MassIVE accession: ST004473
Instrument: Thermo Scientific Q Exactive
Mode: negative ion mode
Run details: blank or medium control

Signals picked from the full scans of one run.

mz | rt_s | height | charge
231.087 | 423 | 5.0e5 | 1
217.072 | 423 | 4.7e5 | -
192.959 | 423 | 4.2e5 | -
272.035 | 423 | 4.2e5 | -
180.078 | 423 | 3.2e5 | -
229.072 | 423 | 2.9e5 | -
175.025 | 423 | 2.6e5 | -
301.202 | 423 | 2.5e5 | -
261.055 | 423 | 2.4e5 | -
223.025 | 423 | 2.4e5 | -
111.020 | 423 | 2.3e5 | -
259.082 | 423 | 2.2e5 | -
257.103 | 423 | 2.2e5 | -
257.140 | 423 | 2.2e5 | -
270.906 | 423 | 2.2e5 | -
215.056 | 423 | 1.9e5 | -
175.001 | 423 | 1.7e5 | -
273.098 | 423 | 1.6e5 | -
127.076 | 423 | 1.5e5 | -
245.067 | 423 | 1.5e5 | -
287.114 | 423 | 1.5e5 | -
241.217 | 423 | 1.4e5 | -
371.208 | 423 | 1.2e5 | -
208.845 | 423 | 1.2e5 | -
286.050 | 423 | 1.1e5 | -
299.150 | 423 | 1.1e5 | -
94.005 | 423 | 1.1e5 | -
303.109 | 423 | 1.1e5 | -
201.040 | 423 | 1.0e5 | -
132.868 | 423 | 1.0e5 | -
225.052 | 423 | 1.0e5 | -
294.032 | 423 | 8.4e5 | 1
173.004 | 423 | 4.2e5 | -
157.050 | 423 | 3.0e5 | -
186.925 | 423 | 2.9e5 | -
189.077 | 423 | 2.6e5 | -
179.035 | 423 | 2.4e5 | -
175.061 | 423 | 2.1e5 | -
210.842 | 423 | 1.7e5 | -
169.087 | 423 | 1.7e5 | -
185.046 | 423 | 1.7e5 | -
197.004 | 423 | 1.5e5 | -
231.124 | 423 | 1.5e5 | -
185.118 | 423 | 1.4e5 | -
226.996 | 423 | 1.2e5 | -
233.155 | 423 | 1.2e5 | -
335.031 | 423 | 1.1e5 | -
329.161 | 423 | 1.1e5 | -
227.014 | 423 | 1.1e5 | -
343.176 | 423 | 1.1e5 | -
285.134 | 423 | 1.0e5 | -
171.103 | 423 | 4.1e5 | -
195.007 | 423 | 4.0e5 | -
149.045 | 423 | 2.8e5 | -
135.895 | 423 | 2.8e5 | -
315.182 | 423 | 2.1e5 | -
145.087 | 423 | 1.9e5 | -
219.087 | 423 | 1.9e5 | -
164.072 | 423 | 1.6e5 | -
194.057 | 423 | 1.5e5 | -
137.036 | 423 | 1.5e5 | -
327.181 | 423 | 1.4e5 | -
313.166 | 423 | 1.2e5 | -
233.103 | 423 | 1.1e5 | -
136.892 | 424 | 8.0e5 | -
287.187 | 424 | 3.2e5 | -
293.176 | 424 | 1.1e5 | -
237.053 | 424 | 1.0e5 | -
299.187 | 424 | 2.6e5 | -
185.928 | 424 | 2.3e5 | -
285.098 | 424 | 1.8e5 | -
72.993 | 424 | 1.7e5 | -
241.047 | 424 | 1.5e5 | -
293.153 | 424 | 1.2e5 | -
93.035 | 424 | 1.2e5 | -
84.020 | 424 | 1.1e5 | -
187.098 | 425 | 3.3e5 | -
457.097 | 425 | 1.5e5 | -
256.040 | 425 | 1.5e5 | -
132.900 | 425 | 1.3e5 | -
188.065 | 425 | 1.2e5 | -
142.051 | 425 | 1.1e5 | -
287.064 | 425 | 1.1e5 | -
287.150 | 425 | 1.1e5 | -
227.202 | 425 | 3.0e5 | -
151.040 | 425 | 2.5e5 | -
141.069 | 425 | 2.5e5 | -
237.041 | 425 | 2.0e5 | -
213.150 | 425 | 1.4e5 | -
266.804 | 425 | 1.3e5 | -
270.798 | 425 | 1.3e5 | -
253.217 | 425 | 1.3e5 | -
389.291 | 425 | 8.2e5 | -
122.061 | 425 | 3.7e5 | -
341.033 | 425 | 2.3e5 | -
305.056 | 425 | 1.9e5 | -
301.166 | 425 | 1.8e5 | -
114.020 | 425 | 1.3e5 | -
338.013 | 425 | 1.0e5 | -
157.123 | 426 | 6.0e5 | -
